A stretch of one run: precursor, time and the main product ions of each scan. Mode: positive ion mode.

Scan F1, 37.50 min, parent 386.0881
> 50 %: [357.7500,225.9610]
10–50 %: [224.9760,240.0910,222.0760,91.0151,148.9841,221.0721,166.9510,239.1320,296.1010,219.0000]
≤ 10 %: [168.0030,227.0280,245.0361,228.0190,299.8410,74.0580]

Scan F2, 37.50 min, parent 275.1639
> 50 %: [105.0130]
10–50 %: [197.0271,123.1181,257.3240,109.0090,81.0130,149.0171,177.0330,95.0700,256.9680,165.0130]
≤ 10 %: [121.0511,187.2120,111.0450,200.9730,162.9991,173.0630,233.2090]

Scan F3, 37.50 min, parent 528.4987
> 50 %: [184.0941,104.0900]
10–50 %: [511.3800,102.0910]
≤ 10 %: [86.0920]

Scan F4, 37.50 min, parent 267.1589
> 50 %: [57.0171]
10–50 %: [123.0761,109.0410,97.0050,81.0441,249.1660,147.0621,69.1030,148.9740,137.0520,83.0861,121.1310,98.9270,107.0470,151.0350,133.0060,119.0610,135.0840]

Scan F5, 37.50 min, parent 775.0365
> 50 %: [315.3791,314.3160]
10–50 %: [509.8690,541.8610,425.9240,715.0021,467.8881]
≤ 10 %: [482.8791,184.0670,577.9120,605.1630,383.8620,525.8570,440.8260,514.8491,441.7391,604.8170]

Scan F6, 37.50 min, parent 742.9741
> 50 %: [537.9030,184.0460,619.9200]
10–50 %: [510.8830,426.8020,411.7780,468.7160,453.9950,524.9031,496.1050,495.7070,578.1061,538.4440,483.7010,469.5481,537.0071,86.0090,638.6030]

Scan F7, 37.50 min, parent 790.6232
> 50 %: [184.0430]
10–50 %: [517.4050,495.4651,185.0180,545.4850,573.5200,493.4610,186.0710,575.6190]
≤ 10 %: [95.1021,547.5010,519.4050,491.5050,109.0490,80.9790,261.1220,731.5630,86.1131]

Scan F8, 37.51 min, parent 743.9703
> 50 %: [540.8360,498.8650,513.8381,286.3011,623.0250]
10–50 %: [456.8531,184.0551,622.6840,580.7061,579.8070,401.6630,470.6790,429.8160,512.8961,703.8130,471.5450,527.9241]
≤ 10 %: [429.4960]

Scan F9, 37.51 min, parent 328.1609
> 50 %: [239.0000,221.1010]
10–50 %: [225.0280,98.9640,56.9540,234.1331,251.0811]
≤ 10 %: [91.0700,85.1040,153.1080,226.8921,243.8311,268.1100,171.9201,151.0450,310.2620,171.0521,128.1531]

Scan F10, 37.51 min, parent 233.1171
> 50 %: [57.0061]
10–50 %: [145.0290,68.9640,58.9191,215.0650,176.9920,109.0930,121.0920,107.0391,190.9850,162.9840,204.9920,94.9880,135.1581,173.1510,178.0791,131.0910,159.0040]

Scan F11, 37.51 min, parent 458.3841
> 50 %: [308.2290,127.0550,181.0150]
10–50 %: [203.0731,88.0760,199.1410,109.0870,311.2231,74.0490,402.3140,129.1170,135.1240]
≤ 10 %: [356.2791,194.1501,405.2020,359.7801,204.1981,119.0280]

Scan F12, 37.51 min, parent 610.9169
> 50 %: [356.0481,355.0941]
10–50 %: [299.0320,510.8231,240.1360,238.9811,378.9250,416.0651,373.7170,285.0390,468.7050,371.7740,91.0050,420.5150,374.3210,356.8250]
≤ 10 %: [92.0450,490.3441]

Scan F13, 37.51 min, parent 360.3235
> 50 %: [185.0750,128.9720,273.0571]
10–50 %: [56.9791,98.9800,95.0610,343.4050,85.0511,142.1890,149.1221,301.1120,203.1520,97.1181,175.0180,193.0291,123.1381,163.9480,343.0840]

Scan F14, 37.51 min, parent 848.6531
> 50 %: [184.0461]
10–50 %: [74.0481]
≤ 10 %: [224.9711,571.4720,294.9401,789.6140,575.5440,375.2701,600.4391,241.0191,146.9231,577.6990,780.9781,86.0450,124.9120,220.9461]

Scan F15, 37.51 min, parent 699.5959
> 50 %: [225.0971,239.0870,221.0700,295.1670,370.1990,104.9960]
10–50 %: [299.1021,167.1181,300.1741,239.8890,225.9510,296.1651,429.3811,148.9670,222.0731,72.9060,71.0810,314.1360]

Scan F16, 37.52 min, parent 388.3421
> 50 %: [128.9890,111.0210]
10–50 %: [146.9731,101.0700,71.0800,227.0570,56.9680]
≤ 10 %: [354.9111,228.0850,298.9510,226.1250,90.9970,73.9600,360.9151,73.0150,225.2090]

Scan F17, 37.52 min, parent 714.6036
> 50 %: [511.9141,469.8491,579.8980,606.9760,515.9060]
10–50 %: [426.8260,442.8420,400.7870,385.9850,484.8751,564.9710,384.6590,428.0060,592.5870,543.8651,357.7090,146.9720,522.8730]

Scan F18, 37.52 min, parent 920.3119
> 50 %: [239.2650,224.9560,295.1180]
10–50 %: [369.0800,221.0811,149.0471,298.9451,599.4890,652.5171,238.8440,776.6680,651.6381,301.9810,703.8630,358.8780,795.7110,685.7610,725.2391]

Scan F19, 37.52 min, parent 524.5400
> 50 %: [184.0271]
10–50 %: [398.6880,370.8270]
≤ 10 %: [506.5320,506.1670,440.7791,83.1060,71.0340,229.1610,85.0290,482.8241,125.0541,95.0680,56.9700,341.2010]

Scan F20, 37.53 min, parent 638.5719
> 50 %: [339.2801]
10–50 %: [603.5610,582.3310,620.7291,526.0330,622.9421,95.0300]
≤ 10 %: [265.1800,515.0721,339.7371,430.5121,498.8501,109.1250,540.8621,111.0460,82.9881,581.9650,337.4000]

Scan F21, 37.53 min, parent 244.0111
> 50 %: [83.0451,54.9291]
10–50 %: [72.9181,160.0410,216.0000]
≤ 10 %: [226.2121,188.1480,198.0210,112.0261,141.9200,170.0571,57.0800]

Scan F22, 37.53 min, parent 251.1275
> 50 %: [58.9491]
10–50 %: [98.9410,148.9700,95.0860,57.0140,233.1281,120.1250]
≤ 10 %: [153.0641,191.1861,195.0570,163.0091,117.0270,174.9790]

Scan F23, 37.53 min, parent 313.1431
> 50 %: [139.1040,203.0361]
10–50 %: [120.9980,149.0851,91.0950,57.0420,81.0990,226.1100,71.0700,54.9001,92.0250,185.1320,111.0970,97.1070,150.0060,93.0581,225.0161,68.9800]

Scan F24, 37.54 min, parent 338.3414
> 50 %: [56.9341,100.0670,213.1220]
10–50 %: [68.9600,97.0840,284.0940,227.2241,121.1070,182.0910,277.0310,249.0811,210.0790,193.0080,111.1530,323.3700,149.0690,276.6990,221.2031]

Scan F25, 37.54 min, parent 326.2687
> 50 %: [242.1060,58.9091,56.9791]
10–50 %: [121.1050,70.9910,88.1220,183.0621,85.0091,117.0970,88.9500,308.2850,309.2890,281.2050,61.9551]
≤ 10 %: [164.1991,267.3331,226.0320,241.2840]

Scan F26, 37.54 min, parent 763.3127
> 50 %: [184.0211]
10–50 %: [186.0600,184.9080,286.2140]
≤ 10 %: [746.1260]

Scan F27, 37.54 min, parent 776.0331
> 50 %: [510.9431,514.8260,426.8021,468.8670,716.0610,578.9421,542.9321]
10–50 %: [606.0570,384.8860,441.7461,483.7800,356.8491,553.0530,564.9980,591.9611,399.8470,515.8441,527.0680]

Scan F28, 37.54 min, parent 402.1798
> 50 %: [99.0520,226.0721,296.1010,225.1200,240.1310]
10–50 %: [300.0290,222.1490,100.0451,239.0140,221.0231,171.1670,185.0211,149.0461,166.8920,314.0940,295.0530,129.0201,228.0930]

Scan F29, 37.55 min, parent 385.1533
> 50 %: [227.0300,241.0240,225.0101]
10–50 %: [223.0591,301.0540,358.8160,225.9900,239.0320,148.9111,166.9891,299.0670,150.9540,72.9200,220.9530,297.1360,245.9341,91.0330,161.9711]

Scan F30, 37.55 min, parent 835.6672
> 50 %: [184.0441,652.6710]
10–50 %: [776.6520]
≤ 10 %: [185.0361,86.0670]

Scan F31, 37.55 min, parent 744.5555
> 50 %: [184.1021]
10–50 %: [603.5620]

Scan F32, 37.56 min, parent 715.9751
> 50 %: [428.8661,512.8810,470.7970,386.7331,608.0151,580.8781]
10–50 %: [544.9730,485.8210,443.7910,566.0320,400.8050,516.9570,427.6581,358.8560,469.8750,426.7700,402.0120,442.6840]

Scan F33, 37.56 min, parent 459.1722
> 50 %: [383.2921,159.0440,238.9650,149.0521,300.1330,226.0410]
10–50 %: [224.8990,166.9910,222.0690,150.0130,298.8871,240.0640,167.9901,225.2030,73.0650,220.9040,90.9830,296.0081]

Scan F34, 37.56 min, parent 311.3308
> 50 %: [239.0440,221.0480]
10–50 %: [225.1430,90.9891,73.0470,56.9360]
≤ 10 %: [227.1010,68.9351,85.0660,81.0241,251.1640,95.0570,293.1960,97.1270,111.0670,82.9261]

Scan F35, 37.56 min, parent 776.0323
> 50 %: [512.8361,470.8290,516.6700,580.9171,544.9390]
10–50 %: [717.7810,718.2090,528.9420,429.0710,608.0150,443.8531,386.8530,513.2200,553.9450,593.8920,184.1540,515.7230,470.0250]

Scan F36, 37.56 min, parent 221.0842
> 50 %: [148.9580]
10–50 %: [91.0630,73.0250]
≤ 10 %: [177.1170,93.0330,208.8840,56.9700,75.0180,95.0771,44.9360,121.1220,163.0080,139.0840,181.0750]

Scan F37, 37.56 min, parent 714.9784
> 50 %: [467.9380,425.8580,509.9771,577.9221]
10–50 %: [383.6940,398.7380,513.7250,605.1950,541.9850,355.7390,384.1281,121.0460,590.9741,369.2780,482.6810,482.9951,399.6860,425.0880]

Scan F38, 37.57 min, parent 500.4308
> 50 %: [73.9990]
10–50 %: [203.0151]
≤ 10 %: [59.0381,102.1130]

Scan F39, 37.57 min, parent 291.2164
> 50 %: [121.0210,56.9501]
10–50 %: [196.9610,123.0220,105.0551,273.2000,58.9430,109.0750,231.1080,95.1280,249.0311,81.0740,146.9361]
≤ 10 %: [161.1130,83.0150,142.9930,162.9490,213.0250]

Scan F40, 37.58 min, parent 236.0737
> 50 %: [219.0550,140.9680]
10–50 %: [94.9880,180.1240,56.9981,104.0490,179.0190]
≤ 10 %: [55.8950,102.1311,135.0630,105.0270,57.9890,218.1590,76.8870,58.9711,133.0070]

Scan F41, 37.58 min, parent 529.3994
> 50 %: [184.0211,529.4031,104.1021]
10–50 %: [102.1271,511.4450]

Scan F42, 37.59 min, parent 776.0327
> 50 %: [513.8911,270.9390]
10–50 %: [471.8600,545.9680,718.8931,581.8280,517.0350,609.0710,428.7621,470.9051,239.2341,444.9150,518.1850,386.7860,255.2211,358.6691,581.0820,271.3310]

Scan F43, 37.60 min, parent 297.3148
> 50 %: [227.0871]
10–50 %: [225.0401,56.9751,69.0220,55.0041,97.0711,91.0511,83.0551,226.0620,71.0100,81.0520,121.1050,95.0570,72.9621,283.2081,92.9400,111.1130,109.1060]

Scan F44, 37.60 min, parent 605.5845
> 50 %: [346.3281,299.2480,570.5660]
10–50 %: [265.2390,95.1021,81.0500,109.0850]
≤ 10 %: [123.0900,111.0660,69.0000,254.2480,137.1450,569.4841,300.2510]

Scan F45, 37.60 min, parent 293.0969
> 50 %: [123.0201]
10–50 %: [148.9991,197.0871,58.9091,56.9480]
≤ 10 %: [69.0570,95.0290,107.1430,71.0170,233.0760,191.0880,275.1110,109.0680,165.0391,121.0170,163.1880,181.0210,85.0580]

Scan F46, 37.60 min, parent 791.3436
> 50 %: [184.0941,315.2831]
10–50 %: [314.3080]
≤ 10 %: [651.5610,775.5470,733.6171,86.0610,121.0041,775.1851]

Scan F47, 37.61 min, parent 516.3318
> 50 %: [102.0891,355.2330]
10–50 %: [327.3071,119.0801,88.0980,135.0140,84.9790]
≤ 10 %: [285.1570,499.3291,458.2710,445.3460,471.9150,89.0430,342.1870,100.0600]

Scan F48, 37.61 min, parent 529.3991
> 50 %: [184.0610,104.1440]
10–50 %: [185.0951,369.4190,512.5181,105.0250,369.0980,347.2880]
≤ 10 %: [495.3611,127.0000,480.0231,270.7370,447.2310,75.0391,283.3340,311.1640,397.6841,109.0931]

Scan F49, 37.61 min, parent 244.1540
> 50 %: [83.0530,54.9851]
10–50 %: [72.9351,159.8840]
≤ 10 %: [215.9590,111.8991,198.0670,188.0860]

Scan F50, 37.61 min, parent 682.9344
> 50 %: [430.0370,360.0320]
10–50 %: [356.0210,355.1290,620.9370,225.0200,358.8130,299.0970,518.8060,359.1510,148.9950,238.9090,91.0070,552.8420,73.0001,467.4391,476.5670,341.9110]

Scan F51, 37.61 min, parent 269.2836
> 50 %: [99.0450]
10–50 %: [54.8921]
≤ 10 %: [56.9710,81.0640,69.0080,83.1050,97.0391,94.9980,71.0191,109.0910,123.0980,125.0900,195.0530]

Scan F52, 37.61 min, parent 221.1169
> 50 %: [90.9921,92.0890]
10–50 %: [72.9700,73.9721,86.9860,166.0220,180.0430]
≤ 10 %: [94.9690,95.9591,106.1031,108.9241,92.9310,138.1300,147.9680,57.0240,105.0820,122.0811,179.0440]

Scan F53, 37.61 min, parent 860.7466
> 50 %: [549.5161,184.1040]
10–50 %: [775.5530,592.6721,592.3460,147.0040,716.6560,549.9630]
≤ 10 %: [97.0691,575.4871,717.1080,678.2831,550.3701,305.8270]

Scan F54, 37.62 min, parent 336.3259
> 50 %: [81.1070,109.0950,89.0281,319.3560,318.1620,123.0610,83.0670,149.1851,135.0891,95.1290,56.9280]
10–50 %: [71.0471,84.9840,205.1690,102.0810,146.9571,277.1610,59.9650]

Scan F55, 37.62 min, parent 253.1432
> 50 %: [98.9780,197.1220,56.9880,140.9951]
10–50 %: [81.0490,122.9991,83.0600,179.0630,85.0610,97.0461,54.9180,70.9321,68.9850,168.9530,228.8900,137.0170,151.0851,59.0200]

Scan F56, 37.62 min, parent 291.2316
> 50 %: [121.1580]
10–50 %: [197.0070,56.9621,123.0680,105.0850,273.2730,58.9410,109.0430,94.9331,207.0101,146.9470,249.1430,203.1550,71.0921,149.0640,81.0800]
≤ 10 %: [137.1370,163.0640]

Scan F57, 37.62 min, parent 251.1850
> 50 %: [235.1140,58.9830,234.2151]
10–50 %: [196.1380,101.0870,148.9651,59.9770,149.9601,210.0061,140.0611,111.0840,96.0300,135.1140,165.0451,152.0650]
≤ 10 %: [147.0681,120.8960,209.2140]

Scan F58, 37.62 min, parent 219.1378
> 50 %: [100.0841]
10–50 %: [156.1010,112.0240]
≤ 10 %: [173.9930,110.9930,84.0630,101.0390,83.0511,54.9520,44.9100,55.9860]

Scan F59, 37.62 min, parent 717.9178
> 50 %: [513.0010,386.8250,428.7550,443.7860,580.9041]
10–50 %: [607.9131,470.9580,544.8730,485.8350,594.0020,358.6980,400.7361,184.0561,401.6631,566.1480,356.7370,442.8040,427.7530]

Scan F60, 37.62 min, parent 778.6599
> 50 %: [271.0870]
10–50 %: [491.2760,654.6671,184.0181,595.3850,507.3411,239.0201,255.0710,719.4901,146.9211,242.9220,581.9160,479.5770]
≤ 10 %: [719.0331,481.4391,142.1640,479.2050,595.7140]

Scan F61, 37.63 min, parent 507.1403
> 50 %: [123.0480,381.7940,353.8640]
10–50 %: [423.8661,124.0650,104.1100,412.0330,395.9330,381.3811,490.0591,367.8631,448.2610,429.4100,313.2760]
≤ 10 %: [227.0730,430.9330,382.2080,354.9770]

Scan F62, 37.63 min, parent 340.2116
> 50 %: [56.9851,213.1201,210.1441,83.0350,249.2970,100.0830,97.0300,165.0791]
10–50 %: [227.0321,267.0491,149.1051,111.0900,220.9021,182.0520,102.0890,121.0190,248.9560,193.1370]

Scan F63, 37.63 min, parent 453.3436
> 50 %: [435.4020]
10–50 %: [210.1170,209.1510,417.3930,226.0970,83.0581,148.9970]
≤ 10 %: [355.8860,343.2470,336.1030,123.0511,95.0050,389.8260,182.1530,227.2711,195.2160,109.0680,306.9190]

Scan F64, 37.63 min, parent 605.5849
> 50 %: [571.5510,299.2740,346.2840,347.3460]
10–50 %: [300.2250,109.0761,435.6530,85.1191]
≤ 10 %: [299.7370,540.1450,149.0620,264.1951,74.0070,416.9910,272.2530,589.7031,542.6490,356.7521]

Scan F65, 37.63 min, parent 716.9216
> 50 %: [512.0110,427.7790,469.8521,580.0020,607.0650,385.6690]
10–50 %: [484.8030,592.8600,468.9771,442.8290,426.9080,441.9010,385.0020,184.0551,515.7261,357.7040,564.8381,494.6790]

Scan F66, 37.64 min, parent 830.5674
> 50 %: [647.5680,183.9801]
10–50 %: [771.5181,625.5270,146.9451,86.0701]
≤ 10 %: [647.2230,771.8740,184.9211,83.0181,646.4710,299.1460,772.8370]

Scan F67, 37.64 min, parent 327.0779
> 50 %: [239.0590,221.0401]
10–50 %: [225.0930,98.9700,56.9030]
≤ 10 %: [73.0390,234.0841,90.9431,71.0390,233.1081,251.9620,82.9591,54.9120,71.9860,113.0910]

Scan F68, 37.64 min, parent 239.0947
> 50 %: [222.0300,56.9691,96.9450]
10–50 %: [92.0750,91.0040,89.0640,158.0831,153.9551,72.9870,142.0561,57.9480,69.0650,123.1600,197.1410,86.0481,115.0191,183.1161,105.8690]

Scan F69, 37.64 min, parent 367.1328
> 50 %: [100.9710,197.9910]
10–50 %: [197.1620,196.8260,58.8921]
≤ 10 %: [86.9451,56.9061,113.0060,83.9750,308.0250,69.0090,81.0680,126.9350,137.1201,102.0801,82.8810,211.1290,340.1680]

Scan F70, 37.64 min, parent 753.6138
> 50 %: [184.0721]
10–50 %: [185.0950,186.0681,570.5310]

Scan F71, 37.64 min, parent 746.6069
> 50 %: [184.0981]
10–50 %: [286.0910]
≤ 10 %: [185.0060,622.5390]

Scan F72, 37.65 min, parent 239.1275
> 50 %: [221.1010,91.0490,105.0800,56.9120]
10–50 %: [44.9261,88.9880,73.0220,123.0830,95.1311,81.0620,109.1340,69.0550,58.9371,193.0441,83.0780,96.9960,133.0650,71.0200]

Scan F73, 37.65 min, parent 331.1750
> 50 %: [98.9430]
10–50 %: [271.0130,228.9280,108.1331,56.9160,95.0160,177.0060,71.0400]
≤ 10 %: [91.1061,92.0520,175.0300,109.0910,81.0520,117.0140,148.9720,161.0021,72.9510,110.9820]

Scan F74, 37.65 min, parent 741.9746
> 50 %: [184.0240]
10–50 %: [494.0650,535.7860,536.1500,185.0191,508.6910,467.2030,359.1501,298.9861,576.1050,466.6821,410.0300,553.7770,509.1720,465.8430]
≤ 10 %: [186.0930,617.8400,492.7990]

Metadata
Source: Homo sapiens
Acquired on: Orbitrap Eclipse
Sample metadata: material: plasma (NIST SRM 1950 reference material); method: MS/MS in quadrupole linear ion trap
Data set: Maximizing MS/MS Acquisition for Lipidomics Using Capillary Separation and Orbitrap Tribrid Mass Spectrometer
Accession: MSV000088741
